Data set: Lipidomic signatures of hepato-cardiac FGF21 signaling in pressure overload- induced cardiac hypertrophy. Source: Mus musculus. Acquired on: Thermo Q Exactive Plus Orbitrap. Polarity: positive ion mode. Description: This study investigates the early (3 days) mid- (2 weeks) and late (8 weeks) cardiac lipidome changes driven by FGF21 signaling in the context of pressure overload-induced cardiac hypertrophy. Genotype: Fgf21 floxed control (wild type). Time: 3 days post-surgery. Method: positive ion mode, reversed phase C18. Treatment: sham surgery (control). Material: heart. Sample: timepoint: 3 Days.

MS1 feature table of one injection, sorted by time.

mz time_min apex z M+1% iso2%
1095.003 16.91 2.3e5 1 78 -
430.389 16.91 1.1e5 - - -
1034.909 16.93 1.5e6 1 78 -
940.870 16.93 1.0e6 1 67 -
982.916 16.93 3.5e5 - - -
1119.004 16.93 2.5e5 1 65 -
1010.945 16.93 2.3e5 - - -
1105.993 16.93 2.1e5 - - -
1024.962 16.93 1.9e5 - - -
1078.974 16.95 4.5e5 1 76 58
858.828 16.95 2.6e5 - - -
1008.896 16.97 1.7e6 1 70 -
1050.943 16.97 5.3e5 1 80 -
832.812 16.97 3.4e5 - - -
920.865 16.98 1.1e6 1 61 -
998.911 16.98 1.0e6 - - -
951.836 16.98 1.5e5 1 71 -
400.342 16.98 7.4e4 - - -
916.870 17.00 1.2e6 1 64 -
864.838 17.00 8.5e5 - - -
942.885 17.00 5.4e5 1 67 -
894.849 17.00 5.0e5 1 61 -
958.917 17.00 4.1e5 - - -
984.932 17.00 1.9e5 - - -
1026.979 17.00 1.2e5 - - -
890.854 17.02 8.6e5 1 66 -
932.901 17.02 3.2e5 1 61 -
1107.002 17.02 1.6e5 1 73 -
1122.024 17.02 1.0e5 - - -
992.900 17.05 7.8e5 1 70 -
1056.989 17.07 1.4e6 1 70 -
991.867 17.07 4.4e5 1 73 25
1030.972 17.10 1.8e6 1 60 23
1044.989 17.10 1.5e6 1 69 26
1071.005 17.10 1.2e6 1 74 26
1054.974 17.10 8.2e5 1 74 -
1083.005 17.10 5.8e5 1 67 -
1097.020 17.10 4.6e5 1 79 32
965.851 17.10 4.3e5 1 70 -
1017.882 17.10 1.8e5 - - -
976.927 17.12 1.0e6 1 72 -
1018.974 17.12 6.9e5 1 64 -
950.912 17.12 6.6e5 1 64 -
992.958 17.12 3.9e5 1 63 -
834.828 17.12 2.4e5 1 51 -
1020.931 17.12 1.4e5 1 72 -
994.916 17.14 4.6e5 1 70 -
1036.962 17.14 1.6e5 1 71 -
968.901 17.16 4.1e5 1 65 -
1010.948 17.16 1.6e5 - - -
860.844 17.17 1.8e5 1 58 -
886.859 17.19 1.0e5 - - -
1026.943 17.20 1.9e5 - - -
974.912 17.21 9.8e5 1 70 -
918.886 17.21 5.9e5 1 59 19
948.896 17.21 5.6e5 1 64 -
1127.063 17.21 2.8e5 - - -
960.933 17.21 2.5e5 1 61 -
1002.979 17.21 1.2e5 1 79 -
1000.927 17.23 7.4e5 1 73 -
970.917 17.23 3.0e5 1 68 -
619.603 17.23 2.7e5 1 41 -
922.881 17.23 2.7e5 1 54 -
986.949 17.23 2.4e5 1 66 -
1014.978 17.23 1.4e5 - - -
944.901 17.24 5.8e5 1 71 25
892.870 17.24 5.4e5 1 60 -
934.917 17.24 2.6e5 - - -
1028.995 17.24 1.3e5 - - -
1019.899 17.28 1.5e5 - - -
1055.973 17.28 8.6e4 - - -
1014.943 17.29 1.7e6 1 72 -
1056.991 17.29 5.9e5 1 83 -
1040.959 17.29 4.5e5 1 73 -
1099.037 17.29 3.9e5 1 75 27
1085.022 17.29 3.4e5 1 80 -
1083.007 17.29 1.7e5 1 82 -
1030.975 17.31 9.1e5 1 72 -
1073.022 17.31 5.4e5 1 77 29
1059.005 17.31 5.2e5 1 73 29
993.883 17.31 1.9e5 1 68 -
962.912 17.33 1.3e6 1 68 23
1004.960 17.33 5.4e5 1 68 29
1047.006 17.33 3.0e5 1 80 -
936.897 17.35 4.7e5 1 60 -
862.859 17.35 3.4e5 1 63 -
978.944 17.35 1.9e5 1 63 -
1022.947 17.35 1.1e5 - - -
1020.991 17.35 1.1e5 - - -
1066.975 17.35 1.0e5 - - -
996.932 17.37 1.4e5 - - -
371.162 17.37 7.4e4 - - -
888.875 17.39 7.5e4 - - -
1002.943 17.42 3.9e5 1 68 -
1019.977 17.42 8.2e4 - - -
946.917 17.43 3.4e5 1 64 -
976.928 17.43 2.7e5 1 68 -
1028.959 17.43 2.2e5 1 73 -
988.965 17.43 1.5e5 1 80 -
1016.994 17.43 7.9e4 - - -
920.901 17.45 3.0e5 1 68 -
972.933 17.45 2.2e5 1 61 -
962.949 17.45 1.5e5 - - -
950.912 17.45 1.3e5 1 67 -
1014.980 17.45 7.7e4 - - -
1042.974 17.48 4.5e5 1 73 -
1085.023 17.48 1.7e5 1 81 -
1113.053 17.48 1.2e5 1 71 -
500.322 17.48 8.8e4 - - -
1210.178 17.48 8.8e4 1 90 -
1016.959 17.51 8.4e5 1 69 27
1059.007 17.51 3.8e5 1 67 34
1087.036 17.51 2.0e5 1 69 -
1101.053 17.51 1.9e5 1 89 -
1068.990 17.51 1.4e5 1 67 -
1236.194 17.51 8.8e4 1 94 -
990.943 17.53 4.6e5 1 67 24
1095.006 17.53 2.0e5 - - -
1032.991 17.53 1.9e5 1 77 -
1075.037 17.53 1.1e5 - - -
964.927 17.55 1.7e5 1 63 -
890.890 17.56 6.5e5 1 63 20
1171.038 17.58 2.1e5 - - -
1121.022 17.58 8.2e4 - - -
1030.975 17.61 1.5e5 1 88 -
1056.990 17.61 7.8e4 1 86 -
1004.959 17.62 1.2e5 1 64 -
974.948 17.62 1.1e5 1 86 -
1109.022 17.63 1.4e5 1 82 -
1173.052 17.64 1.5e5 1 86 -
948.932 17.64 1.1e5 - - -
1277.167 17.66 4.1e5 1 91 -
1238.209 17.66 9.8e4 1 76 -
676.672 17.68 8.0e4 - - -
1212.194 17.68 7.4e4 - - -
1044.990 17.69 4.7e5 1 75 28
448.327 17.69 1.9e5 - - -
1087.037 17.69 1.2e5 - - -
779.593 17.69 8.9e4 - - -
330.264 17.69 8.4e4 - - -
236.164 17.69 8.0e4 - - -
1148.042 17.69 7.1e4 - - -
1097.021 17.71 3.6e5 1 81 -
1018.974 17.71 2.7e5 1 69 -
1071.006 17.71 2.2e5 1 87 -
346.258 17.71 1.1e5 - - -
372.311 17.71 8.4e4 - - -
1113.054 17.71 7.4e4 - - -
1123.037 17.72 1.0e6 1 76 -
1167.095 17.72 1.2e5 - - -
452.322 17.72 7.3e4 - - -
1149.053 17.75 1.2e5 1 81 -
1147.038 17.75 8.5e4 - - -
1199.069 17.77 1.5e5 - - -
1111.037 17.79 1.4e5 1 83 -
1175.067 17.81 1.0e5 1 94 -
1073.021 17.87 1.4e5 1 74 -
1167.101 17.88 3.1e5 1 89 58
1125.053 17.89 1.1e6 1 81 36
1099.037 17.89 3.6e5 1 84 -
1195.129 17.89 3.3e5 - - -
1209.146 17.89 2.2e5 1 89 -
1141.082 17.89 1.2e5 - - -
1151.068 17.91 9.8e5 1 77 35
1193.116 17.91 2.9e5 1 78 -
1201.084 17.91 1.5e5 - - -
360.275 17.91 8.3e4 - - -
488.301 17.91 6.9e4 - - -
1177.083 17.93 1.0e5 1 86 -
786.701 17.93 8.8e4 - - -
1139.069 17.97 1.8e5 1 76 -
1203.098 17.97 1.2e5 - - -
1291.183 17.99 3.4e5 1 101 -
1101.053 18.04 1.7e5 - - -
1153.084 18.05 8.5e5 1 81 36
1127.069 18.05 4.0e5 1 77 33
1195.132 18.05 3.4e5 1 85 51
1237.178 18.05 2.2e5 1 92 -
1223.162 18.05 2.1e5 1 80 -
1169.117 18.05 1.4e5 1 89 -
1211.162 18.05 1.0e5 1 79 -
1179.100 18.08 3.1e5 1 77 42
1399.313 18.09 2.6e5 - - -
318.227 18.09 7.3e4 - - -
1205.115 18.09 7.1e4 - - -
1141.085 18.12 7.8e4 - - -
1155.100 18.19 3.4e5 1 80 33
1181.116 18.21 4.3e5 1 83 42
1129.084 18.21 1.5e5 - - -
1223.164 18.21 1.4e5 1 103 86
1197.148 18.21 1.2e5 - - -
1251.193 18.21 1.0e5 - - -
1265.209 18.21 9.8e4 1 98 -
1208.134 18.24 1.0e5 - - -
350.253 18.24 7.1e4 - - -
318.315 18.27 1.8e5 - - -
722.528 18.31 3.0e5 - - -
1183.131 18.35 2.0e5 1 82 40
1225.178 18.35 7.3e4 1 91 -
1209.147 18.36 1.8e5 1 81 -
